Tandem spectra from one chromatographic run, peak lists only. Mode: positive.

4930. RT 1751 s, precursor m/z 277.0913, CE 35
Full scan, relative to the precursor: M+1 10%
98.9833 3
109.1050 2
120.0766 4
126.9944 31
132.8503 2
144.9369 5
171.1204 3
199.1460 4
203.1485 7
205.1263 3
207.2548 2
211.0565 4
215.7994 3
217.0582 5
225.1078 3
229.1285 5
231.1314 100
232.1337 3
233.2971 5
235.1200 68
236.0548 3
241.0310 5
249.2647 5
254.1252 7
259.1213 67
260.1250 3

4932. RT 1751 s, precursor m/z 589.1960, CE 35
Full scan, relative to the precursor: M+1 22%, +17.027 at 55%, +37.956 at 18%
228.0465 5
229.0738 11
231.1119 7
313.2678 5
346.9196 6
357.2167 6
371.1667 5
397.2032 11
401.3499 12
406.0063 7
407.3389 7
409.0201 9
413.1495 100
427.3748 8
434.4980 9
442.3665 21
456.3072 16
466.1741 6
471.0509 10
511.0834 9
523.4691 9
524.6030 6
525.6857 7
529.8010 10
543.3577 5
545.3602 11
557.2807 10
571.3654 29

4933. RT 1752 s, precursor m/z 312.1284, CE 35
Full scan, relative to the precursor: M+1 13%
104.9652 3
230.9667 24
248.9315 9
259.1395 5
276.8869 100

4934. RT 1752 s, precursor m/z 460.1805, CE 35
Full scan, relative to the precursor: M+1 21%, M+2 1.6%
166.0093 100

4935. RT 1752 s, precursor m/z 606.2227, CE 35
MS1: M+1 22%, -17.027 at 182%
186.9095 25
314.2111 26
331.2477 41
336.0371 85
346.0795 32
395.1791 30
395.9589 30
399.3551 27
408.3469 37
411.1148 26
419.8077 25
426.3154 45
429.9959 39
436.4986 38
443.2317 75
474.8784 61
475.5334 45
485.6879 28
490.3533 26
507.4169 27
541.7555 30
544.3911 45
547.6710 68
553.7692 35
557.2575 26
561.2531 24
587.4841 100
588.2316 73

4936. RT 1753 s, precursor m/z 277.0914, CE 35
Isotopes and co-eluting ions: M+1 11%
126.9388 41
133.0682 4
148.0593 3
148.9681 2
164.9367 3
171.0005 2
172.1842 8
173.0555 6
187.2000 3
189.0185 7
203.2021 3
205.0540 2
209.1958 3
211.0235 5
215.0862 6
217.0466 6
221.1737 3
231.0178 100
232.0910 5
233.2152 3
235.2344 100
241.2213 4
245.2834 7
249.1281 4
259.0273 78
262.1794 5
265.0684 3
267.8825 5

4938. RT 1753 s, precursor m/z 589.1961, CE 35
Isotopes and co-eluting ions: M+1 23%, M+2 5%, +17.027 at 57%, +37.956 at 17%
192.9434 9
276.0435 5
276.9112 8
315.0203 6
326.3495 9
339.0458 27
360.1351 6
361.0839 13
364.3690 6
376.0497 13
378.2214 16
406.0484 6
408.9428 7
412.1425 6
413.2071 100
417.2078 7
421.3948 11
442.1633 13
457.5540 11
483.0703 7
502.7599 6
527.0054 8
535.5792 16
545.3635 7
553.3080 19
557.6351 5
571.4800 39
579.5017 8

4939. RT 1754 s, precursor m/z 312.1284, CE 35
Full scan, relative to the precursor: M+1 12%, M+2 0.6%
104.9552 3
230.9538 23
249.1231 8
259.1026 5
276.8490 100

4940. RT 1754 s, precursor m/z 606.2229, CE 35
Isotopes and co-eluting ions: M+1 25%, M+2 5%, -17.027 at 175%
218.9975 21
311.3661 26
312.2540 49
344.2411 17
375.9884 17
393.3279 17
395.2889 20
396.2185 18
399.8893 28
417.2011 17
426.3323 35
429.0970 25
433.3425 19
443.4617 100
444.3931 78
473.3203 48
474.5214 44
502.4273 22
506.3915 15
512.5905 17
530.2001 25
541.5199 14
543.3386 18
543.9457 20
547.2230 19
556.1296 54
587.6121 44
588.3785 53

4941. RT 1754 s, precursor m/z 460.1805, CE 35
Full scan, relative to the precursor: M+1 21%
166.0007 100

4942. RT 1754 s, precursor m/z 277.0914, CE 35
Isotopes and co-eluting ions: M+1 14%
109.0026 3
126.9572 48
154.9656 7
159.1894 2
161.0887 6
169.1674 4
171.1425 5
172.2054 4
172.8133 4
188.0682 3
196.1251 13
210.9083 3
213.1041 5
217.2652 5
228.2072 2
229.2251 10
231.0166 100
235.1380 59
241.1371 9
246.0278 6
248.0444 3
249.2177 3
254.2581 3
259.0086 64
260.1167 7
262.1976 3
268.0322 14
268.7351 6

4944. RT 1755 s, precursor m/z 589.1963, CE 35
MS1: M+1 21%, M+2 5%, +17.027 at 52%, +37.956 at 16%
246.1873 8
295.3638 8
311.3289 8
346.2418 19
360.3694 14
368.4407 11
381.0770 9
391.0775 8
410.3547 13
412.3275 30
413.1863 100
427.1754 36
428.3316 8
441.4387 12
442.3162 21
457.3227 16
474.0433 7
499.4349 10
501.3683 11
503.2774 8
524.9970 14
528.4457 11
529.0528 7
541.3837 7
544.5438 9
545.6705 29
571.3756 61
580.5844 16

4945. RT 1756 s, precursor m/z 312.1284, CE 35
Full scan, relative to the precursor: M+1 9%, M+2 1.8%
104.9871 3
231.0115 24
248.9118 10
259.0653 6
276.9044 100

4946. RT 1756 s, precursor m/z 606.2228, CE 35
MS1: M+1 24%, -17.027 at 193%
328.3174 21
395.4415 100
399.3099 27
415.1782 39
421.3246 31
427.1902 15
430.0105 24
443.4218 32
459.0027 17
473.1624 43
506.1545 14
508.0221 38
517.0424 23
518.9637 15
520.3627 30
521.8770 22
536.4254 20
541.7584 22
543.3064 20
544.4366 17
546.5578 28
558.1700 17
560.6292 37
562.0146 59
569.5254 13
584.9918 38
587.3580 48
588.3660 61

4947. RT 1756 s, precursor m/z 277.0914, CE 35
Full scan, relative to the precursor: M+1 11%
98.9907 3
109.0437 2
126.9635 39
161.1039 3
171.0296 12
172.1200 7
173.0313 5
175.2119 2
181.2184 2
187.0345 2
188.9683 4
196.1810 9
199.1542 4
212.8774 3
217.1158 4
227.0122 2
228.1651 2
229.1896 4
230.9436 100
232.9289 2
234.1021 3
235.1377 85
241.1306 4
246.2510 5
247.0091 2
249.1577 15
259.1271 67
260.2398 5

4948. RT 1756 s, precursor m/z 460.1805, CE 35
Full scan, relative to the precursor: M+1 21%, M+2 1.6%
166.0320 100
442.1883 2

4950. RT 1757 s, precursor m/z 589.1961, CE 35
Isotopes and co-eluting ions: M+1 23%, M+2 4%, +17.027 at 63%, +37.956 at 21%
171.9957 11
269.2390 15
276.1534 12
343.1333 8
346.3748 17
361.1167 19
365.1244 10
372.2341 27
396.9384 8
413.2009 100
426.3333 24
430.4996 9
432.1259 10
441.9657 21
454.9304 10
457.4680 18
461.1061 8
467.4971 11
473.0618 10
474.3875 12
481.2097 12
496.8896 13
525.3113 12
540.8397 7
545.1740 10
550.1006 17
571.1417 45
579.4286 14

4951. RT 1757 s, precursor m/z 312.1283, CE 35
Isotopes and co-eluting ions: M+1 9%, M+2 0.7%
104.9722 3
231.0619 22
249.1212 8
259.1416 4
276.8701 100

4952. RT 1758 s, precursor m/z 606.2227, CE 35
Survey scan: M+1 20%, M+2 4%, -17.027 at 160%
252.1127 17
366.2651 14
393.3918 24
395.1740 36
397.1849 12
399.2120 13
410.7314 33
430.3502 25
441.4976 11
443.3939 73
444.3717 35
474.7182 14
485.1808 20
508.3725 11
509.2286 12
524.9825 13
531.0461 12
533.9814 12
539.5930 13
545.5047 23
550.5396 16
562.7220 12
569.6970 14
581.0747 17
587.4280 100
588.3730 33
596.5457 11
598.4961 31

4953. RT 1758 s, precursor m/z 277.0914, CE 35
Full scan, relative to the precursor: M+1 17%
109.0201 4
127.0347 36
144.9612 3
147.8978 5
155.0139 2
160.9325 4
165.0862 2
171.8895 5
178.9865 2
187.0806 3
189.2117 3
194.0086 4
196.1415 23
199.1400 3
210.8742 3
213.2461 5
216.9182 7
221.2193 13
229.1169 2
230.9677 100
235.2548 79
241.0186 12
246.0449 13
249.3101 5
254.0421 5
259.1390 72
260.2353 7
268.0564 15

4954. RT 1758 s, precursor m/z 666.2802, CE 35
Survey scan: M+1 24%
293.0490 18
295.3287 32
355.1542 17
372.1449 16
379.8143 29
426.0286 51
431.9897 30
438.2665 35
440.3219 36
459.8391 61
464.2453 36
486.1689 19
490.3046 70
504.5437 37
511.0818 36
512.5643 19
537.1666 86
540.3825 20
583.5385 19
620.1349 13
621.1572 25
622.2065 14
623.0829 39
633.8093 100
642.6201 43
647.3028 20
648.5729 56
649.6428 16

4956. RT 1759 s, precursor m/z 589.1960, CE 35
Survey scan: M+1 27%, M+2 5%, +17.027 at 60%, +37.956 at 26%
199.0336 21
251.1211 22
329.1747 28
366.3466 19
407.2085 24
413.2044 100
420.2166 25
426.2369 35
438.8427 29
442.1912 19
457.4976 35
461.2083 21
468.0014 17
469.3290 23
475.2559 28
486.9705 24
495.3237 18
499.1550 22
523.1858 25
529.1604 23
537.6747 28
543.4213 21
545.0848 21
552.4932 20
553.4304 57
570.1925 45
571.2966 57
578.0090 35

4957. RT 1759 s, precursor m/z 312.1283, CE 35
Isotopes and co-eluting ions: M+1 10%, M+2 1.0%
104.9706 3
127.0269 3
230.9809 24
248.1786 2
249.0564 8
259.0169 6
277.0602 100

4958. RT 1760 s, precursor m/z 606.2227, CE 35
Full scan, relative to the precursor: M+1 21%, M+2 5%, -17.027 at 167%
228.9556 16
233.0530 23
269.8440 14
278.3417 15
311.1509 18
311.7662 26
354.3027 14
395.2517 99
405.0662 18
417.3002 20
427.5049 14
429.1711 63
443.2562 100
444.3558 17
456.1611 20
472.7505 19
506.3971 21
507.0138 15
518.0578 25
526.2983 16
535.2841 18
544.5601 24
559.9564 15
571.5434 52
576.1464 19
587.4694 37
588.3320 30
596.5589 20

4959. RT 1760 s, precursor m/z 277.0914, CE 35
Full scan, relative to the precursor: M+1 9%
115.0369 4
126.9965 23
163.0960 3
171.1628 7
172.9677 4
177.2202 3
189.2186 5
196.1725 15
204.9865 4
205.9898 3
210.8751 6
215.2461 8
216.1883 4
217.1113 9
223.0960 3
227.1072 4
229.0220 6
231.0289 84
232.0428 7
233.0923 3
235.1790 100
241.1058 4
246.2269 20
248.1955 4
249.0764 5
258.1968 12
259.1008 61
268.2189 20

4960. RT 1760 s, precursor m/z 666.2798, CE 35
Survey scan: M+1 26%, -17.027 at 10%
194.1539 17
302.2050 11
308.2705 8
313.2452 9
325.9688 13
370.8393 33
372.4532 40
421.1398 12
427.1213 12
429.7219 12
463.9974 10
468.4901 27
481.3776 9
508.5160 17
511.3582 8
512.1924 15
519.5626 9
525.6447 15
530.9318 24
535.5687 13
537.5656 12
546.3893 10
555.5980 8
576.2070 10
620.2141 15
647.0333 8
648.2996 100
649.1763 34

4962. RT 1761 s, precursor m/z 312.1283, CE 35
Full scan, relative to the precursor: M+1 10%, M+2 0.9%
104.9808 3
230.9417 22
248.2705 2
249.0521 9
259.1157 6
276.8497 100

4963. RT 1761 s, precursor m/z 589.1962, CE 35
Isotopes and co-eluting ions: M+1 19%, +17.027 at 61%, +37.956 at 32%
229.0385 26
249.0919 12
313.1132 14
316.1411 14
331.3412 7
357.8658 16
361.1221 30
390.9639 10
406.0126 16
407.2536 9
408.6756 33
413.2166 100
427.3361 30
456.3434 38
474.2963 13
474.9693 9
484.3608 15
498.3232 30
500.8046 14
525.4515 19
535.4732 22
543.1776 29
544.3863 18
548.1617 10
570.3104 39
571.4583 84
572.8084 12
580.1483 62

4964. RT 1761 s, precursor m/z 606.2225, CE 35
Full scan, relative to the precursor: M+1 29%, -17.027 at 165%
232.8608 16
332.1600 16
380.3309 14
381.3122 21
383.3676 21
395.2128 68
399.9756 16
403.1589 15
409.2502 16
426.0962 35
432.4283 18
443.3463 100
444.3886 33
457.7785 21
458.7006 22
485.2393 20
490.2051 20
491.3022 18
496.3171 15
502.1922 21
508.0936 21
560.6787 24
562.5601 21
570.4770 22
587.3460 78
588.3269 54
589.2957 26
596.8768 18

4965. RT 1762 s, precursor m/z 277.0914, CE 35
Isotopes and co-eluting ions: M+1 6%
120.0512 3
127.0139 19
132.8855 6
148.0486 8
151.0045 3
154.0282 3
154.9873 6
170.9998 9
174.1021 5
177.0698 3
187.0176 10
195.0458 3
196.2160 46
201.2575 3
202.8793 6
217.0522 10
219.1294 6
231.0265 68
232.0714 7
233.0994 2
235.2408 100
241.1994 4
246.2764 58
247.2435 8
259.1915 54
260.1531 5
267.9954 12
268.8749 8

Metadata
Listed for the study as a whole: Petroselinum crispum, blank sample
Instrument: LTQ-FT (Thermo Fisher Scientific)
Sample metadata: tissue: shoot; treatment: cultivation shelf grown; organism: Petroselinum crispum; cultivar: Paramount
Title: LC-MS analysis of parsley
